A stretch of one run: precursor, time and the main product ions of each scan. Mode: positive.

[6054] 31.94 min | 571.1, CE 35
mzs = [419.1,445.1,420.1,553.1,446.2,571.1,287.1,543.2,393.2,554.2,497.1,511.1];
intensities = [999,708,232,208,169,120,106,96,84,57,38,33];

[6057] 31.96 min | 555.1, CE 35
mzs = [419.1,393.2,420.2,555.2,403.1,513.1,394.2,271.1];
intensities = [999,267,211,154,96,87,56,30];

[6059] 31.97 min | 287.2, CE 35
mzs = [270.2,230.3,229.3,242.1,228.2,111.1,214.3];
intensities = [999,761,155,100,93,59,33];

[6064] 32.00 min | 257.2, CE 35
mzs = [129.9,175.2,212.1,239.1,88.0,187.2,105.1,211.3,229.0,201.1,215.1];
intensities = [999,953,257,228,132,121,116,45,40,39,32];

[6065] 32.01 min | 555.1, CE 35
mzs = [419.1,393.1,420.1,555.1,513.1,403.1,394.1,514.2,271.1];
intensities = [999,278,224,179,92,71,62,35,30];

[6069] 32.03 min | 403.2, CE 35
mzs = [385.2];
intensities = [999];

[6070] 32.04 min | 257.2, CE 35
mzs = [129.9,175.2,239.1,212.0,187.1,88.0,105.1,211.1,229.1,199.2,257.1,240.2,197.1,173.2];
intensities = [999,890,330,233,154,124,88,81,48,44,43,36,34,32];

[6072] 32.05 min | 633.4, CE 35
mzs = [409.3,408.4,221.2,317.2,287.2,615.3,391.3,407.5,209.2,299.2,329.2,286.3];
intensities = [999,400,183,169,136,127,53,49,35,35,33,33];

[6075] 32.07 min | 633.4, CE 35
mzs = [409.3,408.4,317.3,615.3,221.2,287.3,391.3,209.3,237.2];
intensities = [999,465,175,172,155,118,46,43,37];

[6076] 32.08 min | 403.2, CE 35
mzs = [385.1];
intensities = [999];

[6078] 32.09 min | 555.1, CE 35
mzs = [419.1,393.1,420.2,555.1,403.2,513.1,394.2,271.1,514.2];
intensities = [999,286,261,190,82,82,61,39,36];

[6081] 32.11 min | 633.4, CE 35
mzs = [409.3,408.1,615.2,221.2,317.3,287.3,209.0,391.3,541.2,597.4,299.3];
intensities = [999,343,236,203,173,90,46,43,38,32,32];

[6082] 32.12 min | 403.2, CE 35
mzs = [385.1,367.2];
intensities = [999,31];

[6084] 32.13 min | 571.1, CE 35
mzs = [419.1,445.1,420.1,553.2,446.2,571.2,287.2,393.1,554.1,543.3,497.1];
intensities = [999,656,242,186,150,119,96,86,54,48,37];

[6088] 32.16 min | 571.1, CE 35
mzs = [419.1,445.1,420.2,553.1,446.2,571.1,287.2,393.2,543.3,554.1,511.1];
intensities = [999,551,279,187,169,131,81,67,56,52,37];

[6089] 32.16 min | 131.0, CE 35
mzs = [85.0,102.9,110.1,113.1,84.2];
intensities = [999,41,36,31,30];

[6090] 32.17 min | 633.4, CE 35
mzs = [409.3,615.3,408.4,221.2,317.3,287.3,587.2,407.4,209.2,597.3,624.6,391.3,291.2,541.3,380.3,471.1,261.3,589.3];
intensities = [999,547,362,150,135,118,111,66,63,61,53,49,46,46,46,42,34,33];

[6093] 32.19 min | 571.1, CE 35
mzs = [419.1,445.1,420.2,553.1,446.2,571.1,393.1,287.1,543.2,554.2,286.2];
intensities = [999,601,235,180,131,118,88,79,58,56,31];

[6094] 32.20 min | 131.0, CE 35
mzs = [85.0,110.1,113.0,84.1,103.1];
intensities = [999,48,39,38,35];

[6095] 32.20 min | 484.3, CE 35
mzs = [248.9,282.1,231.1,284.1,304.6,266.5,466.3,392.7,465.2,230.5,391.9,444.3];
intensities = [999,278,114,106,91,57,56,48,47,35,35,32];

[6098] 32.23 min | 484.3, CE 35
mzs = [248.9,282.0,465.2,304.7,231.1,284.2,466.2,467.3,392.4,266.9,447.3];
intensities = [999,263,159,114,108,92,69,63,61,32,30];

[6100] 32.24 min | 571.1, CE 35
mzs = [419.1,445.1,420.1,553.2,446.1,571.2,287.1,393.1,554.2,552.6,543.2,511.3];
intensities = [999,671,214,163,154,110,83,81,43,42,39,35];

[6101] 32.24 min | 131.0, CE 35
mzs = [85.0,113.0,110.1,103.1];
intensities = [999,45,38,31];

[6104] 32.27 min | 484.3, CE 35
mzs = [248.9,282.0,230.9,304.6,284.1,465.2,392.5,466.2,266.2,467.3,266.9,283.3];
intensities = [999,320,162,148,102,102,56,54,42,39,36,30];

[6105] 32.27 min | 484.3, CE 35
mzs = [248.9,467.2,250.0,283.1,282.1,230.9,304.9,285.2,449.3,284.2,231.9,319.1,305.8,466.5,476.2,265.0];
intensities = [999,309,268,227,177,157,126,91,73,60,43,42,41,35,34,34];

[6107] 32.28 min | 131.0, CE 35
mzs = [85.0,113.0,84.2,110.0,103.1];
intensities = [999,48,43,35,32];

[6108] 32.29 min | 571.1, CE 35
mzs = [419.1,445.1,420.1,553.1,446.2,571.1,393.2,287.0,554.2,543.2,511.1];
intensities = [999,613,231,197,139,131,111,99,48,43,38];

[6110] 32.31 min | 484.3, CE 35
mzs = [248.9,282.1,231.0,304.7,465.2,284.2,266.5,392.5,466.3,467.3];
intensities = [999,261,156,127,91,84,62,51,44,43];

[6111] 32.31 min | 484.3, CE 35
mzs = [249.1,467.1,283.1,250.0,248.4,230.9,282.0,285.1,305.0,449.1,304.4,319.2,476.2,323.1,284.1,267.0,392.4,232.0];
intensities = [999,572,418,327,210,188,160,131,102,97,89,76,72,59,58,49,47,43];

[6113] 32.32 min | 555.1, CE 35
mzs = [403.2,429.2,537.2,404.2,430.1,419.1,555.2,271.1,393.2,538.3,420.2,509.1,481.2];
intensities = [999,894,241,219,216,169,168,123,57,56,44,39,37];

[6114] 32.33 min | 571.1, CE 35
mzs = [419.1,445.1,420.1,553.1,446.2,571.1,393.2,287.1,554.1,511.2,435.1,543.2];
intensities = [999,656,259,221,163,146,99,84,64,44,41,38];

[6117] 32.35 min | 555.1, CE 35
mzs = [403.1,429.1,404.1,430.1,537.2,555.1,271.1,419.0,538.2,481.2];
intensities = [999,929,227,222,198,124,93,83,60,47];

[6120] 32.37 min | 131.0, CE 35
mzs = [85.0,110.0,84.2,113.1,103.1];
intensities = [999,50,43,41,31];

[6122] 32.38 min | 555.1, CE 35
mzs = [403.2,429.1,430.1,404.1,537.1,271.1,538.2,419.2,431.2,405.1,481.2,270.4];
intensities = [999,927,249,243,242,104,78,77,40,38,34,32];

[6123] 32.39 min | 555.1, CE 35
mzs = [404.1,430.1,429.2,403.2,555.1,538.2,431.1,405.2,537.3,271.2,272.0,539.3,437.1,420.1,482.2,419.1,510.2];
intensities = [999,931,598,585,300,286,218,175,124,111,83,59,57,52,48,38,34];

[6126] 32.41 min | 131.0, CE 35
mzs = [85.0,110.1,113.1,103.0];
intensities = [999,51,47,44];

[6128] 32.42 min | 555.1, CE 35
mzs = [403.1,429.1,537.1,430.2,404.2,271.1,538.1,419.1,481.1,437.2,431.1];
intensities = [999,973,231,229,225,105,76,63,38,37,34];

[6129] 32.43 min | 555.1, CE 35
mzs = [430.2,404.2,403.2,429.1,437.1,538.2,555.2,405.2,431.2,537.3,271.2,272.2,420.2,539.2,482.2,419.1,402.4,510.1];
intensities = [999,892,537,433,389,267,211,163,151,110,79,61,58,53,48,37,35,33];

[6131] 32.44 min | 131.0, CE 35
mzs = [85.0,84.1,113.0,110.0,103.1];
intensities = [999,45,45,41,32];

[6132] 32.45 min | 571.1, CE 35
mzs = [419.2,445.2,420.2,553.1,571.2,446.2,434.1,543.2,393.2,287.3,408.3,511.1,554.2];
intensities = [999,595,211,207,145,129,117,97,86,85,79,51,43];

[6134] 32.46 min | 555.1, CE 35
mzs = [403.1,429.1,537.1,430.1,404.1,437.1,419.1,271.2,538.2,431.3,405.3,481.3,270.3,393.3,509.1];
intensities = [999,900,256,240,219,194,113,91,70,55,52,45,35,33,31];

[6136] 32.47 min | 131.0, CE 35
mzs = [85.0,113.0,84.1,110.1,103.0];
intensities = [999,53,47,43,34];

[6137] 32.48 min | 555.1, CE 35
mzs = [437.1,430.1,404.2,403.2,429.1,555.2,405.2,538.2,431.2,537.2,515.2,271.1,379.2,272.2,419.2,420.2,353.1];
intensities = [999,390,389,275,236,170,136,123,119,56,55,53,41,41,34,31,30];

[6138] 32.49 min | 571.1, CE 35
mzs = [419.2,445.2,420.1,553.0,434.2,446.1,571.2,408.2,393.1,287.1,543.2,554.3,511.1,529.1];
intensities = [999,560,246,199,170,142,121,113,104,69,61,43,39,34];

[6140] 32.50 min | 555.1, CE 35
mzs = [403.1,429.1,437.2,537.2,430.1,404.2,271.1,419.1,405.3,538.1,431.1,393.1,481.3,536.5,515.2,379.2,555.1,535.4];
intensities = [999,896,430,240,232,211,120,102,95,76,70,51,47,45,35,33,31,30];

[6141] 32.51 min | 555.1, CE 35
mzs = [437.1,405.2,431.2,438.1,420.2,539.3,379.2,515.2,513.3,430.4,353.1,404.2];
intensities = [999,219,155,127,114,82,69,53,52,49,37,36];

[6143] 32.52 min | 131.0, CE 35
mzs = [85.0,110.1,113.1,84.2,103.1];
intensities = [999,53,46,44,36];

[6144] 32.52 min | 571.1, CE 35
mzs = [419.1,445.2,420.1,553.2,446.2,571.2,434.2,408.3,393.1,543.3,287.2,554.1,552.5,511.1];
intensities = [999,598,201,147,147,145,123,94,89,88,77,49,43,33];

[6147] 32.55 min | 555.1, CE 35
mzs = [403.1,429.1,537.1,404.2,430.1,555.1,271.2,419.1,538.2,481.2,393.2];
intensities = [999,934,243,233,224,138,112,111,75,39,36];

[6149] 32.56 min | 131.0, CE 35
mzs = [85.0,113.1,109.9];
intensities = [999,35,30];

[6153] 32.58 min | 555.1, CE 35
mzs = [403.1,429.1,404.1,430.2,537.2,555.2,271.1,419.1,538.2,481.2,509.1,393.1];
intensities = [999,962,246,237,223,131,121,116,58,41,39,33];

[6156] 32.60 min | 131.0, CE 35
mzs = [85.0,113.0,110.1,103.0];
intensities = [999,41,37,35];

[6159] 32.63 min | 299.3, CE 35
mzs = [100.0,283.1,281.1,253.2,271.1,263.2,239.1];
intensities = [999,304,249,57,49,36,32];

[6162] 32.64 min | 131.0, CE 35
mzs = [85.0,113.0,103.0];
intensities = [999,38,34];

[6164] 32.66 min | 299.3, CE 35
mzs = [100.0,282.1,283.1,281.1,286.2,280.3];
intensities = [999,217,135,109,79,41];

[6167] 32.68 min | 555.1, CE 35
mzs = [403.1,429.1,537.1,430.2,404.2,555.2,419.1,271.2,538.1,481.1,393.0,420.3];
intensities = [999,960,255,216,213,150,140,125,72,48,38,37];

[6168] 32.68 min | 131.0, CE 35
mzs = [84.9,110.1,103.1,113.1];
intensities = [999,47,39,38];

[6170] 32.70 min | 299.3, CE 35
mzs = [100.0,282.2,281.3,283.1,286.1,280.4,263.1];
intensities = [999,259,196,191,157,52,33];

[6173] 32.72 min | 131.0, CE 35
mzs = [85.0,110.1,113.1,103.1,84.1];
intensities = [999,63,46,35,32];

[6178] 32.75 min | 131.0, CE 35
mzs = [85.0,110.1,113.0,103.1];
intensities = [999,50,37,33];

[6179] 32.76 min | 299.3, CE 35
mzs = [283.2,281.1,100.1,253.2,271.4,263.2,243.1,290.1,257.1,239.3,269.3,282.3,211.3,215.2,197.2,159.2,213.3,225.3];
intensities = [999,754,681,194,165,125,92,75,57,55,54,46,46,45,44,44,44,43];

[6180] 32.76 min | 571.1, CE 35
mzs = [419.2,445.1,553.1,420.3,446.2,408.3,571.2,287.2,393.1,543.2,554.1,434.2,525.0,511.3,497.2];
intensities = [999,538,228,174,110,103,96,94,79,64,56,53,36,36,36];

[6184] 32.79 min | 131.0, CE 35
mzs = [85.0,110.1,113.0];
intensities = [999,44,40];

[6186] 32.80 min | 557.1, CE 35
mzs = [405.2,431.1,379.2,437.2,539.2,406.1,432.3,413.2,438.2];
intensities = [999,620,296,151,82,64,44,34,33];

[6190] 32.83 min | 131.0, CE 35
mzs = [85.0,110.1,113.1,84.1,103.0];
intensities = [999,49,43,35,34];

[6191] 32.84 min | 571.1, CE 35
mzs = [419.1,445.1,420.2,553.2,446.2,571.2,393.1,287.1,554.1,511.2,543.2,408.3,497.2];
intensities = [999,521,211,194,138,121,93,81,59,55,48,37,31];

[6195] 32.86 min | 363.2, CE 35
mzs = [273.1,307.1,239.1,257.1,345.3];
intensities = [999,831,94,89,36];

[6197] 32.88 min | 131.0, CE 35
mzs = [85.0,113.0,84.2,110.0,103.1];
intensities = [999,39,34,33,31];

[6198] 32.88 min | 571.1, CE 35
mzs = [419.1,445.1,420.2,553.1,446.1,393.1,571.2,554.2,287.2,543.3,511.1,525.1];
intensities = [999,569,236,225,163,111,106,76,71,57,53,31];

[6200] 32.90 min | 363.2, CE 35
mzs = [273.2,307.0,257.2,239.1,272.3,308.1,274.3,345.2];
intensities = [999,961,97,95,73,59,56,37];

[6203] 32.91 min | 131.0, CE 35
mzs = [84.9,110.1,113.0,103.0];
intensities = [999,48,39,37];

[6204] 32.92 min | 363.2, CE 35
mzs = [274.2,308.1,273.2,307.1,240.2,346.3,258.2];
intensities = [999,849,360,286,99,87,84];

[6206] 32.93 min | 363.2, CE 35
mzs = [273.2,307.0,239.1,257.2,272.3,274.2,308.1,231.2];
intensities = [999,852,91,87,61,38,38,31];

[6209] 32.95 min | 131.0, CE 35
mzs = [85.0,113.0,103.0,110.2,83.9];
intensities = [999,42,39,36,31];

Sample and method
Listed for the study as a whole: Physcomitrium patens, blank sample
Acquired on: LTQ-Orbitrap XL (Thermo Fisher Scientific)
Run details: tissue: gametophore; organism: Physcomitrium patens; strain: Gransden
Dataset: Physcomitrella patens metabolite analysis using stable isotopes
